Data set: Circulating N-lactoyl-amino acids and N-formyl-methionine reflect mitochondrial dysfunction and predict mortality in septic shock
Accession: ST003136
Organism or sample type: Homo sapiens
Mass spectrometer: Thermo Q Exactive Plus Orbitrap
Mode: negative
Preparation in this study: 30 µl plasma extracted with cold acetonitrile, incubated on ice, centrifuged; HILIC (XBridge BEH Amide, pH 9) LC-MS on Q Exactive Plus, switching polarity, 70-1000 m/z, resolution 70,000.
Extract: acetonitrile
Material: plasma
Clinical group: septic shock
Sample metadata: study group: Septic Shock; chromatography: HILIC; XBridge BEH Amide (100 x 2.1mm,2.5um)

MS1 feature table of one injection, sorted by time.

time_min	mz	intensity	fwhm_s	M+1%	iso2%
2.24	336.160	2.1e5	14	-	-
2.24	132.067	7.7e4	10	-	-
2.24	228.073	5.5e4	31	-	-
2.24	335.151	5.3e4	33	-	-
2.24	511.256	4.9e4	21	-	-
2.24	353.203	4.8e4	29	-	-
2.24	215.015	4.2e4	37	-	-
2.26	83.025	7.7e5	20	-	-
2.26	215.082	2.7e5	25	16	-
2.26	449.254	1.8e5	30	32	-
2.26	578.346	7.2e4	21	-	-
2.26	582.377	6.7e4	23	-	-
2.26	353.125	6.7e4	30	-	-
2.26	101.028	6.6e4	10	-	-
2.26	103.029	6.3e4	16	-	-
2.26	353.236	6.1e4	12	-	-
2.26	471.043	5.8e4	15	-	-
2.26	253.083	5.4e4	10	-	-
2.26	436.167	5.1e4	31	-	-
2.26	377.270	4.6e4	20	-	-
2.26	297.952	4.6e4	7	-	-
2.26	279.035	4.6e4	7	-	-
2.26	459.139	4.1e4	12	-	-
2.28	177.128	1.1e6	32	16	-
2.28	113.036	1.4e5	12	-	-
2.28	353.385	8.4e4	21	-	-
2.28	456.072	6.6e4	17	-	-
2.28	78.594	5.4e4	10	-	-
2.28	467.155	4.3e4	18	-	-
2.30	174.043	6.3e5	23	11	-
2.30	124.040	3.2e5	18	-	-
2.30	173.036	2.4e5	20	-	-
2.30	209.103	1.1e5	11	-	-
2.30	106.044	1.1e5	14	-	-
2.30	115.015	8.4e4	11	-	-
2.30	140.986	8.1e4	13	-	-
2.30	345.155	6.3e4	19	-	-
2.30	319.004	5.7e4	6	-	-
2.30	565.154	5.1e4	5	-	-
2.32	167.083	1.1e6	18	11	-
2.32	454.172	7.1e5	21	-	-
2.32	91.056	2.7e5	17	-	-
2.32	175.051	2.1e5	22	-	-
2.32	435.163	2.0e5	30	-	-
2.32	543.172	1.9e5	8	29	-
2.32	521.250	1.7e5	10	31	-
2.32	729.310	1.6e5	8	52	-
2.32	510.253	1.6e5	17	-	-
2.32	439.234	1.5e5	16	-	-
2.32	305.187	1.2e5	19	-	-
2.32	352.941	1.0e5	6	-	-
2.32	411.120	9.2e4	10	-	-
2.32	375.143	8.9e4	12	-	-
2.32	173.045	7.5e4	23	-	-
2.32	255.621	7.1e4	10	-	-
2.32	480.310	6.9e4	22	-	-
2.32	466.205	6.3e4	11	-	-
2.32	477.174	6.1e4	13	-	-
2.32	379.212	5.9e4	29	-	-
2.32	281.033	5.9e4	7	-	-
2.32	143.046	5.9e4	10	-	-
2.32	132.020	4.0e4	48	-	-
2.32	451.138	3.9e4	30	-	-
2.34	267.124	9.4e5	30	17	-
2.34	416.156	9.0e5	10	20	-
2.34	389.137	8.8e5	11	18	29
2.34	199.109	6.0e5	11	11	-
2.34	130.066	6.0e5	20	-	-
2.34	554.346	4.6e5	24	31	-
2.34	578.246	4.2e5	29	31	-
2.34	309.207	3.1e5	27	-	-
2.34	437.143	2.5e5	10	-	-
2.34	259.130	2.2e5	11	-	-
2.34	78.595	1.4e5	6	-	-
2.34	453.086	1.2e5	12	36	-
2.34	426.055	1.1e5	25	-	-
2.34	139.051	1.1e5	12	-	-
2.34	370.135	1.1e5	22	45	-
2.34	537.331	9.3e4	21	-	-
2.34	140.072	8.8e4	20	-	-
2.34	105.038	7.7e4	24	-	-
2.34	570.195	7.6e4	10	-	-
2.34	437.218	7.5e4	16	-	-
2.34	242.115	5.5e4	6	-	-
2.34	78.706	5.0e4	5	-	-
2.34	449.218	4.5e4	10	-	-
2.34	221.067	4.3e4	10	-	-
2.36	216.028	1.7e5	16	-	-
2.36	239.079	1.3e5	10	-	-
2.36	430.026	5.5e4	8	-	-
2.36	438.137	4.9e4	7	-	-
2.38	174.056	9.2e5	21	11	-
2.38	183.027	1.2e5	17	-	-
2.38	724.253	9.2e4	8	39	-
2.38	127.001	7.5e4	42	-	-
2.38	440.237	4.2e4	11	-	-
2.40	181.054	3.8e5	10	-	-
2.40	160.040	2.9e5	12	-	-
2.40	241.075	2.5e5	10	-	-
2.40	163.043	6.5e4	13	-	-
2.40	428.029	6.1e4	7	-	-
2.40	120.057	4.6e4	46	-	-
2.40	183.139	4.3e4	32	-	-
2.42	702.270	7.8e5	10	35	12
2.42	406.061	1.0e5	6	-	-
2.42	110.036	8.6e4	12	-	-
2.42	478.294	7.6e4	24	-	-
2.42	249.063	7.2e4	14	-	-
2.42	235.085	5.6e4	11	-	-
2.42	194.136	5.0e4	11	-	-
2.42	252.005	4.6e4	7	-	-
2.42	230.023	4.0e4	5	-	-
2.44	389.100	3.7e5	11	18	-
2.44	169.123	2.8e5	25	-	-
2.44	293.971	7.5e4	10	-	-
2.44	279.108	6.8e4	13	-	-
2.44	565.137	6.2e4	6	-	-
2.46	697.212	4.5e5	20	-	-
2.46	448.028	2.1e5	10	-	-
2.46	411.098	1.6e5	7	-	-
2.46	257.041	9.0e4	10	-	-
2.46	179.056	5.4e4	16	-	-
2.46	135.971	5.2e4	40	-	-
2.46	431.147	4.0e4	5	-	-
2.48	103.004	7.2e5	5	-	-
2.48	543.155	6.4e5	8	27	-
2.48	145.051	5.7e5	7	-	-
2.48	263.044	2.3e5	8	-	-
2.48	96.970	1.8e5	6	-	-
2.48	719.194	1.5e5	12	-	-
2.50	93.035	6.3e5	25	-	-
2.50	145.014	4.8e5	13	-	-
2.50	187.024	1.3e5	7	-	-
2.50	195.043	1.2e5	12	-	-
2.50	178.018	1.2e5	16	-	-
2.50	534.250	8.9e4	17	-	-
2.50	167.108	8.1e4	8	-	-
2.52	83.025	1.1e6	16	-	-
2.52	113.024	8.0e5	24	-	-
2.52	227.067	5.4e5	9	-	-
2.52	432.085	3.5e5	12	-	-
2.52	74.007	2.3e5	6	-	-
2.52	143.083	2.0e5	8	-	-
2.52	176.984	1.5e5	11	-	-
2.52	141.019	1.5e5	12	-	-
2.52	72.999	1.3e5	5	-	-
2.52	148.077	1.0e5	19	-	-
2.52	153.056	1.0e5	8	-	-
2.52	452.087	1.0e5	5	-	-
2.52	295.191	9.6e4	7	-	-
2.52	386.076	8.1e4	21	-	-
2.52	180.067	7.7e4	7	-	-
2.52	198.992	7.7e4	11	-	-
2.54	129.056	1.0e6	13	-	-
2.54	512.268	9.2e5	11	34	-
2.54	119.017	9.0e5	12	-	-
2.54	576.177	6.9e5	7	22	-
2.54	430.105	4.6e5	11	-	-
2.54	145.087	4.5e5	11	18	-
2.54	76.970	4.0e5	11	-	-
2.54	85.066	3.4e5	12	-	-
2.54	370.084	2.1e5	11	-	-
2.54	154.947	1.9e5	9	-	-
2.54	297.207	1.7e5	12	-	-
2.54	373.096	1.6e5	9	-	-
2.54	173.957	1.6e5	8	-	-
2.54	95.980	1.5e5	12	-	-
2.54	224.056	1.5e5	8	-	-
2.54	179.038	1.4e5	74	-	-
2.54	127.076	1.3e5	13	-	-
2.54	207.076	1.1e5	5	-	-
2.54	96.978	1.1e5	11	-	-
2.54	246.075	8.7e4	9	-	-
2.54	79.957	8.7e4	12	-	-
2.54	125.072	8.3e4	5	-	-
2.54	476.278	7.1e4	20	-	-
2.56	254.623	1.1e6	9	36	-
2.56	218.031	6.9e5	15	-	-
2.56	344.157	5.0e5	12	-	-
2.56	469.226	4.5e5	9	25	-
2.56	127.999	4.5e5	16	-	-
2.56	173.118	4.4e5	8	-	-
2.56	175.098	4.3e5	8	-	-
2.56	256.628	3.1e5	8	-	-
2.56	173.072	3.0e5	9	-	-
2.56	74.007	2.9e5	8	-	-
2.56	315.136	2.7e5	6	-	-
2.56	143.071	2.7e5	12	-	-
2.56	196.994	2.5e5	8	-	-
2.56	166.039	2.3e5	7	-	-
2.56	183.103	2.2e5	44	-	-
2.56	514.151	2.1e5	8	-	-
2.56	184.000	2.1e5	9	-	-
2.56	465.322	1.8e5	8	-	-
2.56	348.322	1.6e5	7	-	-
2.56	307.191	1.5e5	12	-	-
2.56	253.217	1.3e5	12	-	-
2.56	333.136	1.2e5	9	-	-
2.56	114.038	1.1e5	9	-	-
2.56	273.044	1.1e5	8	-	-
